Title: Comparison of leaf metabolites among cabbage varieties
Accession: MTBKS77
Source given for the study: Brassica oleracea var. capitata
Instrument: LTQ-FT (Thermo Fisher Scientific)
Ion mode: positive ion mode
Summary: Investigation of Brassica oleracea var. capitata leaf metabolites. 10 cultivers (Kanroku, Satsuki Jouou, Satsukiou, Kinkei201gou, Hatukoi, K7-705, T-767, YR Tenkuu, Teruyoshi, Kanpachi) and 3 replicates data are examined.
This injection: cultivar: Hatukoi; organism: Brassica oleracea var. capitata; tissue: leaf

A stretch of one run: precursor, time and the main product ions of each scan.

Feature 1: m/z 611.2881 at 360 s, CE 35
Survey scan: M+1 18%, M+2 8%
195.1177=137  366.2337=102  397.2943=361  398.2943=860  399.2922=144  437.1430=126  448.2219=415  449.2394=999  450.2021=168  578.2643=291

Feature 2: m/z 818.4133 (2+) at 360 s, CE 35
665.8066=144  680.0155=482  736.5717=684  744.4570=170  777.7969=479  786.5574=999  801.2092=192  1065.4573=214  1164.5339=472  1165.6057=225

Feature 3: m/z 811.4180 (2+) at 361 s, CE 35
666.0940=111  680.0825=501  680.9891=94  722.6146=121  736.5973=999  737.4615=188  788.0726=185  1164.4910=145  1165.5339=123  1221.6565=74

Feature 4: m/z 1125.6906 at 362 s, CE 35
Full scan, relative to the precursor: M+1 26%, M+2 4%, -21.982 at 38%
995.4620=81  996.6190=44  1038.6384=31  1066.0354=154  1066.7659=999  1067.6555=639  1096.6077=36  1097.7572=38  1106.6416=237  1107.6538=220

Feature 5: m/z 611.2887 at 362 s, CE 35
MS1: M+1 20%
195.1297=129  397.3052=448  398.2684=918  399.3463=270  437.1496=143  448.2189=405  449.2187=999  450.1933=295  578.2397=253  579.2960=127

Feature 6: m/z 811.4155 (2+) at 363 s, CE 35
666.1522=130  679.9078=287  680.5838=266  722.6247=125  736.5980=999  737.4734=106  788.1397=189  1065.4995=73  1164.5684=172  1165.5653=98

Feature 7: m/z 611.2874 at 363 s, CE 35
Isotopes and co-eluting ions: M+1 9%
195.0914=110  397.2478=379  398.2619=789  399.2687=198  437.2006=143  448.2119=410  449.2224=999  450.2803=282  578.2210=245  579.3527=112

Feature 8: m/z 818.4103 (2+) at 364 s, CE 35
666.1242=134  680.0026=528  736.4819=724  744.5598=185  777.8268=391  786.6033=999  800.8494=134  1065.5090=173  1164.4664=372  1165.4880=206

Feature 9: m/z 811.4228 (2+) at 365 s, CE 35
666.4999=79  680.0890=481  680.9880=84  722.6633=118  736.6115=999  737.4295=165  788.1248=192  793.5859=79  1164.4890=151  1165.5228=115

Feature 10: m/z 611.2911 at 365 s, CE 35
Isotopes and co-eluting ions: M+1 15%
195.0737=177  397.2173=426  398.2163=866  399.2358=305  437.1776=189  448.2324=487  449.2189=999  450.2499=376  578.1722=242  579.2007=139

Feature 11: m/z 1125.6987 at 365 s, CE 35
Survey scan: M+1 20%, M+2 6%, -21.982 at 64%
865.5110=21  995.6736=34  996.6281=51  1039.7590=31  1066.6191=434  1067.6072=999  1097.7444=40  1106.6072=87  1107.6683=269

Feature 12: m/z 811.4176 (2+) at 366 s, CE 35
666.1671=116  680.1502=497  681.0410=74  722.6302=121  736.6284=999  737.4210=187  787.7896=73  788.5391=145  1164.5436=142  1165.5814=113

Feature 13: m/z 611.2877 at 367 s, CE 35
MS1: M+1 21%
195.1189=152  366.2405=118  397.2902=381  398.2585=819  399.2777=361  448.2001=377  449.2299=999  450.2937=498  578.3234=224  579.2751=143

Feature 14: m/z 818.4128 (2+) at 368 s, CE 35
666.0661=166  679.9974=467  736.5034=633  778.0114=464  786.6336=999  801.3078=115  1065.5027=134  1164.5535=350  1165.5989=127  1221.5212=144

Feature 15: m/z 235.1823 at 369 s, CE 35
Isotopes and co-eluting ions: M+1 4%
86.1125=999

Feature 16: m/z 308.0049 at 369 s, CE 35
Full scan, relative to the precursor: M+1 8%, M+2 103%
175.1307=75  180.0977=41  202.0840=261  208.1216=83  209.0555=92  216.0648=29  244.0596=900  245.1146=121  265.9443=572  280.0065=999

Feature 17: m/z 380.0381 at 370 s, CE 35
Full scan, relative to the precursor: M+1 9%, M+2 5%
311.8819=999

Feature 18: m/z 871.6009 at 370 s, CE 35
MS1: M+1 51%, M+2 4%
533.3885=605  592.2922=204  593.3932=999  822.0828=54

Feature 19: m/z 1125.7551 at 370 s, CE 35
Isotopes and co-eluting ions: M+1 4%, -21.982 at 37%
883.5806=39  996.7080=113  1039.7712=30  1058.2213=55  1065.6766=48  1066.9285=205  1067.6199=999  1068.4523=79  1097.3790=31  1107.8245=268

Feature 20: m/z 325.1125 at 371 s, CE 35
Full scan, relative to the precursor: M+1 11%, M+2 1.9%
127.1695=93  144.9560=115  163.0384=158  223.1272=41  247.1601=48  252.9686=135  258.7856=200  271.1421=326  288.9886=999  306.9592=101

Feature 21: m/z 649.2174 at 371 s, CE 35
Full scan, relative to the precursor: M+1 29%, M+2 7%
211.3914=999  325.2678=954  428.1027=837

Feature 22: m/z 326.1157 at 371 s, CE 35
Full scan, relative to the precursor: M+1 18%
144.9712=62  162.9546=74  164.0417=94  253.9957=93  259.9582=98  271.9664=262  282.0391=112  289.2865=232  289.9310=999  308.1099=102

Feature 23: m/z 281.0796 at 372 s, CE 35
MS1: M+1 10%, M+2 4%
152.1544=54  217.0905=999

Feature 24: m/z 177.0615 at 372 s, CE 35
61.0976=251  134.0516=999

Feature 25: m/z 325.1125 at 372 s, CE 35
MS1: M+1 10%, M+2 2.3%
127.0956=71  144.9811=99  162.9862=131  247.0511=44  253.0561=119  258.8131=157  270.9595=282  288.0717=123  288.8325=999  307.1723=56

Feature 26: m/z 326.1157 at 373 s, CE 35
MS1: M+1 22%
162.9280=89  254.0183=110  258.9558=84  259.9576=172  269.1135=97  272.0375=376  282.0246=190  289.3604=153  289.9709=999  308.0620=85

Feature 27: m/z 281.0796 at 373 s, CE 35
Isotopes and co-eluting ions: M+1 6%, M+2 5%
152.1573=60  217.1033=999

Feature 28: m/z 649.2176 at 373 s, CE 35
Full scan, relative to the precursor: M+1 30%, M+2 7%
487.1272=802  631.2824=999

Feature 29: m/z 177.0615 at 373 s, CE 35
61.1848=263  134.0709=999

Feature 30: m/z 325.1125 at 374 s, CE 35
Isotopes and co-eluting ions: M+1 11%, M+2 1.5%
127.1498=73  145.0982=94  163.0117=146  247.0832=44  253.0605=115  258.7452=185  271.0643=330  288.1619=201  288.8463=999  307.0259=84

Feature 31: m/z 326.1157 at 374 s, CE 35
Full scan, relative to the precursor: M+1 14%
146.1009=54  162.9628=53  254.0573=105  260.0032=101  269.2604=56  272.0670=274  282.0676=148  288.8361=70  289.9167=999  308.0338=83

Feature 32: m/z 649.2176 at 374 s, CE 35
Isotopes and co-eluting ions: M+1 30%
324.9192=213  559.0572=999

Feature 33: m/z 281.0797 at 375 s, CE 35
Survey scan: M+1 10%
152.1097=58  217.0797=999

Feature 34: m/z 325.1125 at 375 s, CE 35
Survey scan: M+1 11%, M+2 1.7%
127.0640=70  145.0572=89  163.0285=133  247.1465=37  252.9031=102  258.8317=150  270.9968=287  288.1856=195  288.8473=999  307.1048=73

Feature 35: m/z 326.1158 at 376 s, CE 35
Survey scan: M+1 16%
162.9480=97  164.0099=74  253.9886=96  259.1932=64  260.0488=101  271.9756=345  282.1151=146  289.3366=302  289.9409=999  308.0645=106

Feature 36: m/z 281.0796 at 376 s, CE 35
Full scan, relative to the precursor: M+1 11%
152.1477=52  217.0936=999

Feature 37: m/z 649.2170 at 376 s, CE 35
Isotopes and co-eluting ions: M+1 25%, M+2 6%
270.9731=296  286.3073=336  324.8671=999  327.1817=522  392.3370=285  474.2141=260  595.0936=638  617.4349=984

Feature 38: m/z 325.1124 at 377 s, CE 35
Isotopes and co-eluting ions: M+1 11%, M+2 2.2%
127.1587=73  145.0936=86  162.9236=150  216.9410=38  253.1170=102  258.8109=165  270.9863=297  288.1261=185  288.8795=999  307.1360=80

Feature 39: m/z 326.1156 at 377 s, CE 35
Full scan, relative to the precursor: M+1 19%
146.0214=61  162.8875=88  163.9817=65  254.1477=131  269.2739=172  271.9564=342  282.0044=190  289.2808=216  289.9026=999  308.2014=104

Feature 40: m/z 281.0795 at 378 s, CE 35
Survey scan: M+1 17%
152.1186=54  217.0967=999

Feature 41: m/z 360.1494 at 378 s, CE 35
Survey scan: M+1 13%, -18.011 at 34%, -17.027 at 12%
145.0420=23  163.0387=28  180.1743=107  197.8753=65  289.0926=51  306.8200=22  324.1902=87  324.9023=999  342.0474=89  343.0924=43

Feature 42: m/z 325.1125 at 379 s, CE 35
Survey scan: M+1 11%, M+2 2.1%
127.1622=78  145.0511=112  162.9961=144  247.0138=42  252.9661=113  258.9048=152  270.9621=333  288.2248=212  288.9212=999  307.0031=82

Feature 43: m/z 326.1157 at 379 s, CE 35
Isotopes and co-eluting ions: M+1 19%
163.1371=77  259.9772=115  268.1541=293  269.1046=999  270.1714=134  272.0643=191  282.0433=348  289.2099=136  290.0028=824  307.8316=85

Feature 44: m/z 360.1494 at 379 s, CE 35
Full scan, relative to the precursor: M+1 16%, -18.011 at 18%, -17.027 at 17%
162.8323=34  180.1261=83  198.0403=44  289.0009=75  324.8458=999  342.0729=68  342.8509=98

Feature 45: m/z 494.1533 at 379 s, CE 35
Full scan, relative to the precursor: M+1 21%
152.0499=999  314.1690=63  331.7450=40  475.8069=132

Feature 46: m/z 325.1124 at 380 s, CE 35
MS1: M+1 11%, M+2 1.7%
127.1621=83  144.9977=88  163.0136=166  252.9426=100  258.9478=129  268.1415=57  271.0302=276  288.2052=194  288.8427=999  307.1058=67

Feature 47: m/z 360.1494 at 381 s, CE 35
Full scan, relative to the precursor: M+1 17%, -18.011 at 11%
127.0432=25  163.0307=31  180.0696=88  198.1196=63  288.8958=104  306.6665=32  324.2765=157  324.9434=999  342.1286=68  342.8702=185

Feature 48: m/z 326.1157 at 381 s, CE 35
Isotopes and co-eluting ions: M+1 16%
162.9770=55  164.0146=47  260.0421=101  268.2043=235  269.3030=999  270.1721=124  271.9787=235  282.0299=194  289.7571=766  307.7964=79

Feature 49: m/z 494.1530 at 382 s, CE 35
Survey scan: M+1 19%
152.0670=999  313.2562=35  314.0297=35  476.0279=32

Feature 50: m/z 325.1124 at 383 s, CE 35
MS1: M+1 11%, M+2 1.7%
127.1357=100  145.0795=99  162.9129=180  252.9610=101  258.9619=148  268.2226=116  270.9691=320  288.1119=185  288.8749=999  306.9642=90

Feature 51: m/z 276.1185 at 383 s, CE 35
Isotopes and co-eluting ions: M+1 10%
130.0976=326  147.1044=999

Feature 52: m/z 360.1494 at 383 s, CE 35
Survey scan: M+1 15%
163.0787=56  180.0782=69  198.0849=45  258.7844=46  289.0893=108  306.9926=78  324.0938=142  324.8256=999  342.1397=80  342.8497=416

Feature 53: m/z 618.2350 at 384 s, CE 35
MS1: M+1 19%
213.2413=749  349.7581=215  369.2563=285  376.0559=299  433.4133=431  503.3997=883  525.3224=516  547.1898=437  581.2144=449  599.7224=999

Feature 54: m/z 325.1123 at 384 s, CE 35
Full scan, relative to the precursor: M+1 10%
127.1046=94  145.1138=105  163.0034=162  252.9480=96  258.7685=155  268.1672=106  269.2189=47  271.0114=270  288.8026=999  306.9164=75

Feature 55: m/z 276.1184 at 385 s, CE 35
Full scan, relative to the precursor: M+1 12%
130.0767=322  147.1144=999  259.1469=22

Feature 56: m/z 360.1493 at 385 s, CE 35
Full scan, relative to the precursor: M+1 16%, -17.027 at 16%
127.1488=41  162.9777=75  180.0632=76  198.0400=65  288.9012=166  306.8806=130  324.2680=292  324.8796=999  342.2006=202  342.8530=575

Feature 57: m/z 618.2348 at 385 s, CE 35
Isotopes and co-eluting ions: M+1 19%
319.3155=662  335.3791=817  417.3331=999  465.3218=371  599.7690=367

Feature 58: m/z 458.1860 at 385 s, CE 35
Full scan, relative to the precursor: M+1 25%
134.1804=296  294.5967=105  295.3944=216  324.3761=334  412.2983=87  439.1545=999

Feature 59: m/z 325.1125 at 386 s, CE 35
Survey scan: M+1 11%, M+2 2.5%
127.1364=94  145.0931=128  162.9868=195  253.1761=91  258.7740=160  268.2059=75  270.9977=279  287.9712=84  288.8217=999  307.1423=69

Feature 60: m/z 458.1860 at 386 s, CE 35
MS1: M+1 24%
134.1112=999  162.8921=86  205.2015=124  277.1249=617  310.0956=198
